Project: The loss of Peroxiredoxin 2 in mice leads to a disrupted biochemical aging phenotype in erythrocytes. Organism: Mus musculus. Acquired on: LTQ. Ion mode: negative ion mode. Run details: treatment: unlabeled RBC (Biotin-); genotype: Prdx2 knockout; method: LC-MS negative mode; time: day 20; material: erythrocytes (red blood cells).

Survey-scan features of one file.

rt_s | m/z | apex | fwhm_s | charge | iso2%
354 | 817.5 | 5.3e3 | 11 | - | -
354 | 275.0 | 5.0e3 | 3 | - | -
354 | 534.7 | 3.6e3 | 5 | - | -
354 | 795.4 | 3.0e3 | 5 | - | -
354 | 140.2 | 2.1e3 | 6 | - | -
354 | 899.2 | 1.9e3 | 3 | - | -
354 | 693.6 | 7.2e3 | 5 | - | -
354 | 808.7 | 6.5e3 | 6 | - | -
354 | 542.7 | 5.7e3 | 5 | - | -
354 | 524.6 | 5.6e3 | 3 | - | -
354 | 421.4 | 4.5e3 | 5 | - | -
354 | 807.4 | 4.3e3 | 6 | - | -
354 | 342.2 | 4.1e3 | 4 | - | -
354 | 841.6 | 3.9e3 | 9 | - | -
354 | 302.4 | 3.5e3 | 3 | - | -
354 | 606.7 | 3.2e3 | 7 | - | -
355 | 872.4 | 9.1e3 | 4 | - | -
355 | 393.3 | 6.9e3 | 3 | - | -
355 | 839.5 | 6.8e3 | 10 | - | -
355 | 634.6 | 5.4e3 | 9 | - | -
355 | 477.5 | 5.2e3 | 13 | - | -
355 | 196.2 | 4.7e3 | 6 | - | -
355 | 217.2 | 3.9e3 | 17 | - | -
355 | 728.7 | 3.7e3 | 4 | - | -
355 | 919.1 | 3.5e3 | 3 | - | -
355 | 656.7 | 2.8e3 | 5 | - | -
355 | 518.5 | 1.3e4 | 31 | - | -
355 | 764.1 | 1.1e4 | 3 | - | -
355 | 111.1 | 7.1e3 | 1 | - | -
355 | 197.1 | 5.5e3 | 14 | - | -
355 | 878.6 | 5.3e3 | 6 | - | -
355 | 710.5 | 4.5e3 | 2 | - | -
355 | 706.3 | 4.3e3 | 6 | - | -
355 | 633.9 | 4.1e3 | 4 | - | -
355 | 258.2 | 3.2e3 | 3 | - | -
355 | 493.4 | 2.8e3 | 7 | - | -
355 | 581.8 | 2.6e3 | 4 | - | -
355 | 843.1 | 2.5e3 | 2 | - | -
356 | 407.1 | 1.2e4 | 5 | - | -
356 | 141.1 | 8.1e3 | 8 | - | -
